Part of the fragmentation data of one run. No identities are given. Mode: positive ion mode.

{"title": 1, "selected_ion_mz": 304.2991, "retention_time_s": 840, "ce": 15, "msms": [[116.924,321],[124.837,215],[163.003,219],[166.055,443],[178.165,281],[182.922,760],[212.236,1000],[214.127,248],[222.952,670],[223.955,256],[276.824,297],[277.804,285],[302.250,252],[304.295,654]]}

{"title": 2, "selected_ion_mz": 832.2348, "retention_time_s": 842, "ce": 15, "msms": [[147.065,162],[207.032,228],[221.084,341],[222.082,117],[266.995,177],[267.002,126],[281.049,360],[281.054,354],[326.963,100],[341.017,333],[355.068,1000],[356.069,257],[357.067,263],[832.234,161]]}

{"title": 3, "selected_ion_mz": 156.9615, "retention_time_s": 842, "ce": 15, "msms": [[119.086,863],[121.946,863],[138.948,708],[141.965,863],[142.064,898],[153.806,647],[155.089,1000],[156.958,529]]}

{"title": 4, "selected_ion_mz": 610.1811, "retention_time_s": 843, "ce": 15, "msms": [[221.083,817],[265.023,177],[266.998,978],[281.044,388],[281.051,885],[282.054,239],[283.048,301],[285.006,228],[326.969,266],[355.069,1000],[356.070,578],[357.065,453],[400.981,576],[415.037,286]]}

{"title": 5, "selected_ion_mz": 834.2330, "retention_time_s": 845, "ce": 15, "msms": [[147.064,276],[221.083,928],[222.083,243],[267.001,290],[281.051,1000],[283.045,245],[341.020,243],[355.065,721],[355.071,708],[356.068,789],[357.064,527],[415.036,329],[430.085,292],[834.227,626]]}

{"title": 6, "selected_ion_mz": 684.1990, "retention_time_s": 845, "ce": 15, "msms": [[147.065,243],[207.031,396],[221.084,408],[266.997,330],[281.052,231],[324.987,134],[341.018,1000],[342.021,225],[343.014,203],[355.068,410],[356.072,260],[429.088,648],[430.094,170],[431.084,175]]}

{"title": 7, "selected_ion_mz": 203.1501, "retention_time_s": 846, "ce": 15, "msms": [[105.945,598],[107.073,402],[122.956,939],[124.972,549],[136.972,622],[138.953,585],[141.066,314],[146.070,451],[148.085,671],[162.985,786],[162.992,325],[178.204,1000],[188.082,598],[191.091,342]]}

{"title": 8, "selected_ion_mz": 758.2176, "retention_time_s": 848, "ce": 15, "msms": [[147.066,227],[149.045,97],[207.029,102],[221.084,361],[267.001,93],[281.050,1000],[282.050,265],[283.049,178],[326.964,190],[341.016,661],[355.068,123],[415.034,203],[429.088,118],[503.101,124]]}

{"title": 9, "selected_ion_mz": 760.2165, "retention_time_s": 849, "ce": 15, "msms": [[147.066,166],[221.086,234],[281.050,1000],[282.047,142],[282.054,261],[283.047,425],[341.013,141],[342.017,141],[343.015,293],[355.067,180],[356.066,137],[430.084,152],[504.105,155],[505.101,167]]}

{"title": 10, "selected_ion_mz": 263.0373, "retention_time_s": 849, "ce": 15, "msms": [[106.079,967],[119.086,317],[187.074,367],[190.994,567],[204.087,617],[204.150,1000],[208.034,417],[208.131,617],[210.987,333],[211.048,667],[218.147,350],[247.029,433],[247.257,467],[248.862,350]]}

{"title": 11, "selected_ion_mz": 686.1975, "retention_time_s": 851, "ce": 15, "msms": [[147.067,365],[149.045,322],[207.030,351],[221.082,377],[222.084,383],[281.052,465],[341.016,1000],[342.019,995],[343.012,741],[355.065,400],[356.072,361],[357.067,366],[430.085,480],[431.086,392]]}

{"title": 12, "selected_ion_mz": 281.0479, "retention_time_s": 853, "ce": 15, "msms": [[119.056,112],[121.090,129],[147.927,130],[168.828,115],[178.794,121],[183.041,151],[194.809,114],[198.918,1000],[200.914,149],[216.928,171],[219.915,117],[244.914,106],[250.965,132],[266.998,113]]}

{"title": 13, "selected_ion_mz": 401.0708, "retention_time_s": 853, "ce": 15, "msms": [[130.080,325],[135.057,292],[191.054,308],[245.022,375],[265.034,633],[271.844,392],[283.260,1000],[285.150,300],[293.119,408],[297.061,392],[306.289,333],[324.198,658],[347.042,825],[383.053,625]]}

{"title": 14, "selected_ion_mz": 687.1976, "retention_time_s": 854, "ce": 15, "msms": [[208.035,346],[221.081,331],[222.084,636],[268.002,441],[281.052,394],[341.016,1000],[342.016,704],[343.016,1000],[355.069,382],[402.984,361],[403.986,384],[431.082,702],[593.745,337],[641.677,346]]}

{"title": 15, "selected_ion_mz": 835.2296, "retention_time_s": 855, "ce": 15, "msms": [[147.066,429],[207.036,291],[221.083,663],[266.997,464],[268.000,409],[281.052,698],[283.047,396],[343.020,362],[355.065,468],[355.072,460],[356.072,480],[357.068,1000],[358.065,300],[835.225,431]]}

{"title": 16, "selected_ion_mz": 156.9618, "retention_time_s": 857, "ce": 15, "msms": [[109.901,865],[138.953,406],[146.073,1000]]}

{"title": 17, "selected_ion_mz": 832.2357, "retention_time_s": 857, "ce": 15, "msms": [[147.067,247],[207.031,233],[221.084,452],[266.999,350],[268.002,94],[281.051,855],[282.052,189],[341.017,286],[343.015,110],[355.068,1000],[356.070,289],[357.061,135],[415.033,165],[416.037,172]]}

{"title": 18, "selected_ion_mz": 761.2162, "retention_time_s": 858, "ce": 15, "msms": [[147.063,191],[147.067,176],[208.032,204],[221.083,400],[281.050,1000],[282.053,438],[283.048,542],[329.962,172],[342.015,282],[343.012,191],[344.016,214],[431.085,172],[728.127,187],[744.870,177]]}

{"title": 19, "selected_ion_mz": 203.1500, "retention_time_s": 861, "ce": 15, "msms": [[100.081,264],[103.085,606],[103.882,336],[116.069,435],[124.972,641],[128.146,275],[131.058,342],[140.966,287],[158.131,1000],[159.880,259],[162.985,247],[176.071,297],[184.945,248],[193.147,248]]}

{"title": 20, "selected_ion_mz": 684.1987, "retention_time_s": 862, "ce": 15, "msms": [[147.065,667],[207.032,639],[221.085,996],[266.999,625],[281.052,452],[341.014,1000],[341.022,589],[342.013,232],[343.017,322],[355.068,542],[356.071,303],[400.989,239],[429.082,603],[429.092,209]]}

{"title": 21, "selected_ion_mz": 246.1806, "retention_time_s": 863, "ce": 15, "msms": [[117.104,1000],[121.013,292],[122.958,207],[128.072,186],[161.109,276],[162.990,576],[166.158,271],[177.007,361],[191.000,446],[201.075,287],[210.053,260],[218.977,181],[229.057,191],[246.182,225]]}

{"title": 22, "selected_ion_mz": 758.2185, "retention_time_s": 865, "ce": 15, "msms": [[147.068,93],[221.081,102],[221.088,149],[222.084,84],[281.051,1000],[282.050,278],[326.967,206],[341.018,389],[342.020,83],[355.066,120],[415.035,221],[429.090,81],[503.104,136],[758.225,104]]}

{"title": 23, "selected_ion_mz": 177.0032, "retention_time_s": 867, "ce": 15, "msms": [[108.993,125],[124.945,172],[130.064,352],[138.951,1000],[139.139,492],[139.967,289],[150.102,195],[158.958,273],[160.018,148],[164.040,117],[165.137,148]]}

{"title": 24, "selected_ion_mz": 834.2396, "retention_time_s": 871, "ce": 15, "msms": [[147.067,209],[221.081,335],[222.087,240],[266.997,248],[268.995,216],[281.051,674],[282.050,253],[283.050,241],[341.014,135],[355.069,1000],[356.070,565],[357.067,392],[400.985,193],[430.088,143]]}

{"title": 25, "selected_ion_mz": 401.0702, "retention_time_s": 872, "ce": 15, "msms": [[143.012,587],[153.100,478],[158.099,804],[183.915,435],[236.150,435],[271.123,630],[281.051,1000],[284.267,978],[301.114,456],[302.888,435],[322.871,500],[342.831,521],[360.184,869],[368.376,500]]}

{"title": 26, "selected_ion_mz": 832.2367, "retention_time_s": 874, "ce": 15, "msms": [[147.065,97],[207.032,273],[208.035,122],[221.085,607],[222.086,131],[266.996,284],[267.005,99],[281.051,1000],[282.050,246],[341.015,193],[355.068,979],[356.064,203],[356.073,161],[415.036,123]]}

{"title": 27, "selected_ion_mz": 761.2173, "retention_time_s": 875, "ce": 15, "msms": [[147.066,321],[208.034,222],[209.028,357],[221.083,421],[281.050,1000],[282.046,399],[282.053,497],[283.046,848],[284.045,245],[327.966,264],[341.018,558],[343.015,524],[355.066,248],[761.219,237]]}

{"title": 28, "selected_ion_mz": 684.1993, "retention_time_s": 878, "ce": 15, "msms": [[147.067,201],[207.033,383],[221.084,293],[267.001,249],[281.050,324],[341.019,1000],[342.017,285],[355.070,276],[402.979,109],[429.084,237],[429.093,130],[430.089,189],[431.083,127],[684.201,92]]}

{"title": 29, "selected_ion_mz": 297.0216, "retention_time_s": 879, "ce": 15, "msms": [[121.975,135],[140.069,149],[165.076,304],[177.129,135],[179.003,140],[190.925,154],[198.918,1000],[211.106,144],[212.851,140],[248.989,556],[255.930,173],[262.956,192],[265.024,447],[283.144,147]]}

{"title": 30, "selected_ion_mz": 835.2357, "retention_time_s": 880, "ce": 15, "msms": [[207.033,287],[221.085,947],[222.083,252],[229.031,168],[281.049,289],[283.049,260],[341.017,267],[355.070,688],[356.069,540],[357.068,1000],[358.069,553],[802.185,185],[826.933,171],[835.238,199]]}

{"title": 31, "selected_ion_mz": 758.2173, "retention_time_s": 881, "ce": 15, "msms": [[147.065,228],[207.034,148],[221.084,260],[266.999,108],[281.050,1000],[282.049,296],[283.049,133],[326.965,227],[341.018,429],[342.020,109],[343.015,101],[355.070,190],[415.035,169],[429.088,157]]}

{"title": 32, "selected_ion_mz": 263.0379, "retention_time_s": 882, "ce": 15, "msms": [[104.048,438],[104.109,877],[127.040,684],[139.054,579],[178.085,597],[187.090,806],[203.139,456],[204.143,1000],[206.126,667],[206.998,526],[208.865,790],[224.118,614],[250.966,807],[260.239,667]]}

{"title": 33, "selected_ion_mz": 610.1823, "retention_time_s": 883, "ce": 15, "msms": [[149.045,312],[221.084,793],[222.090,214],[250.965,211],[266.999,1000],[281.053,921],[282.054,360],[319.123,181],[355.067,949],[356.071,637],[400.983,407],[415.041,214],[521.259,181],[606.992,200]]}

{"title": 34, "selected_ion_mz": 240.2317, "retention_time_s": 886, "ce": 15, "msms": [[109.077,516],[120.980,548],[123.898,500],[125.060,399],[138.953,472],[158.161,629],[162.990,709],[165.137,581],[172.087,596],[193.002,449],[196.115,936],[204.978,516],[210.776,693],[240.234,1000]]}

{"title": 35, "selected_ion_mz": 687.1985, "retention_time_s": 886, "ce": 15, "msms": [[207.033,438],[209.027,393],[269.000,385],[278.333,396],[341.020,1000],[342.012,460],[343.008,352],[344.018,413],[355.067,500],[357.071,514],[431.082,428],[598.730,438],[601.945,455],[640.593,462]]}

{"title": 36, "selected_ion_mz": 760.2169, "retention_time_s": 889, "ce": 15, "msms": [[147.066,332],[207.032,399],[221.084,363],[223.082,189],[281.052,1000],[282.049,605],[282.056,273],[283.048,319],[326.965,214],[327.965,190],[341.018,473],[343.013,259],[430.091,189],[760.220,325]]}

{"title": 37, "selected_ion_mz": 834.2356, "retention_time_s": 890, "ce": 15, "msms": [[221.084,716],[267.997,204],[281.049,1000],[282.052,589],[283.044,238],[341.017,226],[342.017,196],[343.014,181],[355.067,716],[355.076,199],[356.074,381],[357.068,602],[359.071,213],[834.241,200]]}

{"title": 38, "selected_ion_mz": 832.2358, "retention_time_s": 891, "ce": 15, "msms": [[147.066,141],[207.031,198],[221.084,516],[223.083,117],[266.999,212],[281.051,717],[282.048,156],[283.051,108],[341.017,274],[355.069,1000],[356.070,397],[357.066,224],[415.035,128],[832.237,156]]}

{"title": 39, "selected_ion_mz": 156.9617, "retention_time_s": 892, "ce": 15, "msms": [[102.046,1000],[110.070,366],[112.059,366],[138.954,732],[156.961,390]]}

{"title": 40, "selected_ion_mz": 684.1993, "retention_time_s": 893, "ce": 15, "msms": [[147.065,187],[207.032,451],[221.085,409],[225.042,129],[266.999,256],[281.051,316],[324.985,215],[341.017,1000],[342.018,438],[343.018,148],[355.068,444],[356.068,168],[400.981,115],[429.086,508]]}

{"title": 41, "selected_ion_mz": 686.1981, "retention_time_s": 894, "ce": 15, "msms": [[147.065,473],[207.035,406],[208.035,271],[221.086,355],[266.997,381],[282.051,310],[283.050,373],[341.017,868],[342.016,762],[343.014,1000],[355.070,415],[356.068,296],[430.087,784],[431.084,453]]}

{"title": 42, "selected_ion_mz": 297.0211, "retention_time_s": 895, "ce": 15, "msms": [[179.083,381],[183.918,330],[191.006,572],[198.918,602],[208.030,351],[248.986,660],[248.994,444],[253.195,341],[265.018,321],[267.016,341],[280.998,331],[281.049,1000],[283.200,431],[283.934,452]]}

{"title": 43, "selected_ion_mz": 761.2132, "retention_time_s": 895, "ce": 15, "msms": [[147.065,726],[148.066,331],[207.032,420],[221.085,528],[281.049,1000],[282.051,984],[283.044,526],[283.053,877],[328.962,341],[341.017,449],[342.019,342],[343.014,507],[356.066,479],[415.033,295]]}

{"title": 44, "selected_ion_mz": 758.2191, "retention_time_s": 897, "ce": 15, "msms": [[147.067,273],[207.033,142],[221.085,262],[222.086,103],[281.050,1000],[282.051,245],[283.047,125],[326.964,201],[341.018,463],[342.018,123],[355.070,183],[429.083,90],[503.108,154],[758.218,128]]}

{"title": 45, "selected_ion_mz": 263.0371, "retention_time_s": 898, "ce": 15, "msms": [[104.106,750],[105.058,431],[135.083,389],[141.017,472],[149.096,458],[159.041,333],[160.078,458],[162.906,361],[184.001,389],[188.142,403],[193.139,417],[204.131,403],[237.037,333],[249.145,1000]]}

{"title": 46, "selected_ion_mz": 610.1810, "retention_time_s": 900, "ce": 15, "msms": [[147.063,119],[149.045,80],[221.085,383],[266.999,363],[268.995,90],[281.048,219],[281.055,137],[326.965,84],[355.069,1000],[356.061,97],[356.071,199],[357.069,204],[400.983,191],[610.181,96]]}

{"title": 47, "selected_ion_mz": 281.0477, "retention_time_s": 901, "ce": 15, "msms": [[105.963,82],[133.077,74],[156.160,82],[174.056,107],[198.918,1000],[199.919,155],[200.913,82],[200.920,88],[216.047,88],[216.929,112],[222.952,93],[248.990,167],[260.959,148],[265.020,128]]}

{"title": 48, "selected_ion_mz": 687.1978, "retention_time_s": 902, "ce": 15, "msms": [[147.066,459],[149.063,311],[207.033,366],[221.083,559],[223.080,430],[268.995,298],[341.018,961],[342.016,847],[343.005,397],[343.013,1000],[357.069,360],[430.088,501],[431.085,667],[687.197,319]]}

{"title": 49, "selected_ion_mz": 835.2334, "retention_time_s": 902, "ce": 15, "msms": [[207.033,473],[222.085,251],[223.083,436],[266.998,262],[268.996,268],[281.052,1000],[282.050,453],[283.046,250],[343.016,234],[355.071,757],[356.071,654],[357.060,228],[357.068,477],[789.185,239]]}

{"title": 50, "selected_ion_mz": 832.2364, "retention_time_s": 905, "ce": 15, "msms": [[147.066,189],[207.032,197],[221.084,496],[266.999,376],[268.000,93],[281.050,514],[282.050,191],[326.964,109],[341.016,322],[355.068,1000],[356.069,309],[400.981,106],[415.033,97],[832.237,224]]}

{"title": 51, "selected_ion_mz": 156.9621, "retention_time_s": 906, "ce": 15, "msms": [[110.069,1000],[142.225,435],[143.062,414],[143.085,479]]}

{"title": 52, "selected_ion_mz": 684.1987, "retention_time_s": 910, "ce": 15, "msms": [[147.066,242],[207.033,331],[221.083,365],[266.999,328],[281.050,231],[341.017,1000],[342.017,275],[343.016,171],[355.068,381],[356.070,131],[400.985,158],[429.087,437],[430.088,223],[684.207,154]]}

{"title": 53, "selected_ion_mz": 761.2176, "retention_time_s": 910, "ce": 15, "msms": [[147.065,307],[207.033,215],[221.084,299],[266.997,168],[281.052,1000],[282.051,497],[283.049,664],[284.051,147],[341.017,319],[342.021,203],[343.016,347],[357.070,135],[431.086,130],[761.218,136]]}

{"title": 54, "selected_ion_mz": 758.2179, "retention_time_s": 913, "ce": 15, "msms": [[147.066,209],[207.032,177],[221.084,278],[266.999,116],[281.051,1000],[282.050,273],[326.965,148],[341.017,490],[342.018,202],[355.068,161],[415.037,166],[429.088,144],[503.105,156],[758.216,126]]}

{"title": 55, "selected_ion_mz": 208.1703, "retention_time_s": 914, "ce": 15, "msms": [[118.068,86],[122.956,231],[140.969,231],[162.090,109],[163.100,102],[176.100,70],[176.107,228],[177.113,219],[178.122,472],[192.137,1000],[193.142,274],[193.147,492],[194.145,177],[208.167,794]]}

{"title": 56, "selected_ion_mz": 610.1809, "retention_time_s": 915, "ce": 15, "msms": [[147.067,208],[149.044,142],[221.083,388],[266.998,1000],[268.996,98],[281.049,497],[285.008,138],[326.967,206],[355.068,947],[356.070,372],[357.066,169],[400.978,129],[400.989,109],[401.984,116]]}

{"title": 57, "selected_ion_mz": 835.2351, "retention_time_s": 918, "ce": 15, "msms": [[147.066,237],[207.032,257],[221.084,606],[222.086,288],[267.000,404],[281.051,742],[282.052,468],[283.047,582],[341.016,313],[343.015,249],[355.069,903],[356.069,670],[357.067,1000],[835.239,230]]}

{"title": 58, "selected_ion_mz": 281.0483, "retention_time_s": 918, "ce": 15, "msms": [[134.097,243],[166.121,165],[178.960,229],[190.999,192],[198.918,1000],[203.001,195],[205.015,573],[216.929,216],[222.937,229],[234.973,272],[248.989,614],[250.969,659],[265.017,256],[267.001,308]]}

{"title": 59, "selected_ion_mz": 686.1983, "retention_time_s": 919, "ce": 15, "msms": [[207.031,528],[208.031,194],[221.084,474],[222.087,186],[266.997,325],[281.052,262],[341.016,1000],[342.015,544],[343.012,735],[357.067,222],[429.086,362],[430.083,333],[431.084,305],[686.198,213]]}

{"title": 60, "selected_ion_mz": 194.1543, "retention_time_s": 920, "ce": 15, "msms": [[106.912,239],[106.959,73],[109.087,198],[119.010,76],[120.078,73],[120.940,294],[135.047,356],[138.090,76],[138.951,1000],[139.121,65],[141.072,84],[152.095,103],[156.960,606],[179.133,207]]}

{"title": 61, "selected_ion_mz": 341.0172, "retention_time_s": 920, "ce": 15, "msms": [[154.068,64],[240.228,255],[240.236,263],[241.234,102],[252.946,66],[264.984,84],[295.914,70],[296.916,258],[297.167,83],[324.988,364],[325.980,111],[326.963,1000],[326.974,177],[327.957,252]]}

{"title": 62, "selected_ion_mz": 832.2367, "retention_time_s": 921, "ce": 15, "msms": [[147.066,208],[207.032,143],[221.084,471],[266.999,353],[281.050,750],[282.050,167],[341.017,317],[342.018,108],[355.069,1000],[356.070,392],[357.066,188],[415.035,149],[429.086,105],[832.229,101]]}

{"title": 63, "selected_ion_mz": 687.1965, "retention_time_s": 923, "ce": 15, "msms": [[221.085,340],[222.085,426],[266.997,266],[268.998,272],[281.051,234],[341.015,928],[342.019,714],[343.014,1000],[355.069,278],[357.067,394],[429.087,270],[430.087,506],[431.084,765],[432.087,313]]}

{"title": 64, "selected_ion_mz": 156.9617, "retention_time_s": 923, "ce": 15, "msms": [[116.059,122],[126.024,1000],[138.951,113],[139.030,104],[149.134,68]]}

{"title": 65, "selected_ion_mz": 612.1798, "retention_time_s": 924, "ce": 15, "msms": [[147.066,660],[149.046,271],[221.082,480],[222.085,375],[266.998,891],[267.998,349],[268.996,594],[281.050,475],[283.048,245],[355.069,1000],[356.067,626],[357.067,775],[401.982,355],[402.982,348]]}

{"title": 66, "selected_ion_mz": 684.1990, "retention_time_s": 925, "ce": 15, "msms": [[147.067,241],[207.033,366],[221.085,412],[266.998,317],[281.050,328],[324.984,168],[341.017,1000],[342.015,286],[343.013,179],[355.069,311],[357.063,131],[400.984,156],[429.086,501],[430.091,172]]}

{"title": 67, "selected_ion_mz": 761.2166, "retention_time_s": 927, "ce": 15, "msms": [[147.065,348],[207.033,290],[209.031,141],[221.087,217],[281.051,1000],[282.051,808],[283.051,760],[341.017,202],[342.017,267],[343.014,289],[357.068,226],[431.083,166],[506.100,177],[761.219,235]]}

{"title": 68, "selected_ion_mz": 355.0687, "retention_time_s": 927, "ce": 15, "msms": [[123.119,129],[229.152,199],[232.049,146],[250.968,432],[252.964,141],[266.999,1000],[267.996,188],[296.917,149],[314.928,129],[324.984,449],[325.987,346],[326.967,492],[327.002,209],[341.017,140]]}

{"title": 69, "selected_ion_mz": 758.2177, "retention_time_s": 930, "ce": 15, "msms": [[147.066,241],[207.032,167],[221.084,343],[266.997,142],[281.051,1000],[282.050,205],[326.965,147],[341.017,451],[342.017,169],[355.068,208],[415.037,185],[429.088,164],[503.106,130],[758.213,179]]}

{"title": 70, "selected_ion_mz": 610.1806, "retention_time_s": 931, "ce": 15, "msms": [[147.066,119],[149.046,73],[221.084,435],[266.999,536],[267.998,115],[281.051,472],[282.051,151],[283.048,67],[355.070,1000],[356.068,402],[357.067,76],[357.075,88],[400.983,213],[401.981,104]]}

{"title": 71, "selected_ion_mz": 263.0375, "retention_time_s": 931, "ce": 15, "msms": [[104.050,411],[136.084,695],[160.952,631],[168.922,411],[178.968,347],[188.107,474],[190.124,653],[196.975,1000],[203.005,853],[218.188,389],[248.107,537],[248.983,495],[250.110,495],[250.968,589]]}

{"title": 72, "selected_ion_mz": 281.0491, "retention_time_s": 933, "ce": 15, "msms": [[137.006,142],[155.186,604],[178.981,1000],[179.001,183],[198.918,158],[207.032,138],[240.857,126],[248.990,510],[249.989,290],[250.971,948],[252.963,127],[266.999,170],[268.002,162],[281.048,239]]}

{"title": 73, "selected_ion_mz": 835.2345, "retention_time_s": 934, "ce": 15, "msms": [[147.067,282],[207.032,345],[221.084,741],[222.085,299],[223.083,264],[266.998,385],[281.051,852],[282.050,487],[283.048,460],[343.014,218],[355.069,1000],[356.069,521],[357.067,890],[358.064,329]]}

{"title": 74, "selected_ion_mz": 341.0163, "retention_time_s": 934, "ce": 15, "msms": [[157.189,70],[224.922,38],[240.230,112],[241.233,51],[281.052,55],[294.230,38],[296.292,53],[296.918,339],[297.923,53],[307.027,40],[324.984,317],[326.964,1000],[327.956,42],[327.965,172]]}

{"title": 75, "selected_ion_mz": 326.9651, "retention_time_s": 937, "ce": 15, "msms": [[131.086,666],[146.070,489],[155.857,574],[192.110,607],[196.203,682],[197.126,785],[214.122,726],[240.275,711],[252.945,1000],[266.998,689],[268.005,741],[268.978,696],[268.997,548],[312.950,637]]}

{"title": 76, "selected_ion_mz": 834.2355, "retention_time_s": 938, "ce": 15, "msms": [[147.065,245],[207.032,219],[221.085,566],[222.085,163],[266.999,353],[281.051,733],[282.050,416],[283.049,206],[341.018,310],[342.017,252],[355.069,1000],[356.068,663],[357.067,371],[834.229,180]]}

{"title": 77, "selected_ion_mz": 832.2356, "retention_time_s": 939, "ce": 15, "msms": [[147.066,159],[207.032,150],[221.083,395],[266.998,301],[281.051,672],[282.051,168],[326.964,103],[341.017,230],[355.069,1000],[356.071,265],[357.066,147],[415.036,120],[429.086,97],[832.239,171]]}

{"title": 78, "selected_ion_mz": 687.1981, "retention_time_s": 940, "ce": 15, "msms": [[147.066,295],[148.034,280],[207.032,422],[209.028,218],[221.087,266],[341.018,624],[342.015,249],[342.022,208],[343.016,1000],[355.068,199],[356.066,310],[357.065,463],[431.081,414],[687.194,211]]}

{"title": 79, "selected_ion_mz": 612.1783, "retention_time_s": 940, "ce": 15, "msms": [[147.066,326],[221.082,462],[222.083,263],[266.999,1000],[267.998,458],[268.996,696],[281.051,776],[283.047,379],[355.072,570],[356.067,374],[357.064,499],[357.073,388],[358.066,402],[401.986,295]]}

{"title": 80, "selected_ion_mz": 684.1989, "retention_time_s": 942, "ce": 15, "msms": [[147.065,235],[207.032,312],[221.084,347],[266.998,238],[281.050,280],[324.987,109],[341.017,1000],[342.017,362],[343.012,107],[355.069,397],[400.980,132],[429.087,518],[430.087,228],[684.200,113]]}

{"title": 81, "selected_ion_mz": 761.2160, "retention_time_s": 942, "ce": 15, "msms": [[147.065,492],[207.031,309],[221.085,324],[281.050,1000],[282.052,654],[283.048,557],[284.048,228],[328.963,270],[341.018,313],[342.017,229],[343.021,240],[344.012,222],[417.031,198],[431.081,201]]}

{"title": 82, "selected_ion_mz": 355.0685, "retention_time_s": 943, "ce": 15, "msms": [[128.061,139],[250.967,1000],[251.967,111],[253.963,99],[266.998,802],[268.978,103],[268.997,270],[274.094,101],[296.917,173],[324.984,364],[325.984,105],[326.963,720],[327.003,238],[355.073,188]]}

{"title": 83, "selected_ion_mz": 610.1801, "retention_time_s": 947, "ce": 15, "msms": [[147.066,201],[149.045,105],[221.083,537],[222.087,85],[265.020,132],[266.999,533],[268.000,135],[281.050,548],[326.964,251],[355.068,1000],[356.070,234],[357.066,149],[400.982,207],[415.033,94]]}

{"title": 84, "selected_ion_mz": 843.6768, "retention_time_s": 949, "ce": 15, "msms": [[311.259,174],[433.455,104],[464.990,104],[547.470,125],[573.478,174],[573.492,198],[609.328,125],[637.483,102],[637.959,159],[686.234,98],[707.231,116],[728.262,91],[814.501,102],[843.676,1000]]}

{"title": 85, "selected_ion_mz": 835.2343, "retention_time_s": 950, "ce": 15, "msms": [[221.085,515],[222.086,295],[281.047,503],[281.055,310],[282.048,448],[283.050,414],[313.894,263],[343.014,286],[355.068,1000],[356.069,479],[357.066,987],[358.067,387],[563.497,363],[835.244,330]]}

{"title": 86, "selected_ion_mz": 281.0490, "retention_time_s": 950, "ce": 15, "msms": [[178.967,240],[191.000,479],[192.978,239],[198.918,219],[205.019,287],[222.934,250],[248.986,298],[248.991,496],[250.968,1000],[265.020,600],[266.996,708],[267.004,219],[268.979,242],[281.050,468]]}

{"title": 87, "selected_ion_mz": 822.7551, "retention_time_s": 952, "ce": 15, "msms": [[224.174,446],[523.470,145],[524.477,102],[535.463,76],[537.478,141],[537.489,74],[549.485,557],[550.489,289],[551.500,1000],[552.498,260],[552.511,117],[563.503,140],[565.514,182],[577.516,190]]}

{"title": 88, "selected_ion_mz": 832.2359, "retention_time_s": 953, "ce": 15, "msms": [[147.066,104],[207.031,140],[221.084,433],[266.998,366],[281.050,718],[282.051,172],[326.968,97],[341.018,242],[342.015,99],[355.068,1000],[356.069,366],[357.067,182],[429.087,102],[832.235,167]]}

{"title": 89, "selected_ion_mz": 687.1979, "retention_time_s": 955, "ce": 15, "msms": [[207.033,391],[209.030,309],[221.085,407],[223.080,291],[341.017,615],[342.018,656],[343.014,1000],[344.009,222],[355.065,228],[357.065,435],[429.089,235],[430.087,344],[431.078,248],[431.090,230]]}

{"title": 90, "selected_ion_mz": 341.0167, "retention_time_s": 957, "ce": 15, "msms": [[135.081,38],[190.036,49],[211.914,48],[240.231,142],[290.191,37],[296.293,74],[296.916,84],[296.921,39],[324.975,69],[324.986,238],[324.994,50],[325.972,39],[326.965,1000],[327.966,146]]}

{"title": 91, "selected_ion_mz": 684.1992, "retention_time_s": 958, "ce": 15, "msms": [[147.066,141],[207.032,342],[221.084,321],[222.085,133],[266.998,277],[281.050,305],[341.017,1000],[342.017,350],[343.015,181],[355.070,325],[429.088,497],[430.085,168],[431.086,131],[684.195,132]]}

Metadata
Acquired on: Waters SYNAPT G2-S
